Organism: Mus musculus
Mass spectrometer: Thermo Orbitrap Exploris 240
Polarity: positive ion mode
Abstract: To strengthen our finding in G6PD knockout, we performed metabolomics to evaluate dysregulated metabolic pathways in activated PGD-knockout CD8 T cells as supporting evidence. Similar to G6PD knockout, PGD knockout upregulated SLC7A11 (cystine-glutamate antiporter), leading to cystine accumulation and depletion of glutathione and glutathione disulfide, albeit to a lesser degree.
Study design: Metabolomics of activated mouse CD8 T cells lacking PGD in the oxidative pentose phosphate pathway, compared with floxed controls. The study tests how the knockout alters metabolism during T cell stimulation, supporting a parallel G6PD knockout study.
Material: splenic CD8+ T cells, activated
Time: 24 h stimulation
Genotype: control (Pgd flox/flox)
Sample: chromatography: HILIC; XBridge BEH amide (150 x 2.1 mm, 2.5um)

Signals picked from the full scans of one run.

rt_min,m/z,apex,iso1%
15.38,144.928,5.9e6,-
15.41,448.979,1.7e6,10
15.41,530.982,8.1e5,-
15.42,173.078,1.2e6,-
15.42,268.988,9.9e5,-
15.45,186.999,1.6e6,-
15.48,157.084,8.4e6,6
15.53,186.990,9.0e5,-
15.62,186.995,1.3e8,-
15.62,268.989,1.7e6,-
15.62,439.926,1.5e6,-
15.63,728.916,9.1e5,-
15.65,518.967,9.5e5,-
15.65,624.931,8.5e5,-
15.66,603.932,2.7e6,-
15.68,615.913,1.5e6,-
15.68,656.914,1.0e6,-
15.69,268.990,1.4e6,-
15.69,186.991,1.1e6,-
15.69,762.021,1.0e6,26
15.71,644.934,6.1e6,11
15.71,144.985,5.6e6,-
15.71,458.946,2.5e6,-
15.71,268.989,1.6e6,-
15.72,480.928,6.4e6,6
15.72,808.940,2.9e6,19
15.72,578.962,2.5e6,-
15.72,498.469,1.8e6,30
15.72,574.911,1.4e6,-
15.72,738.918,1.2e6,-
15.72,486.489,1.0e6,-
15.72,457.468,9.4e5,-
15.72,351.997,9.1e5,-
15.72,750.898,8.7e5,-
15.74,268.998,2.0e8,6
15.74,186.995,1.3e8,4
15.74,433.005,5.8e7,11
15.74,351.002,5.6e7,9
15.74,292.960,4.0e7,5
15.74,226.988,3.8e7,4
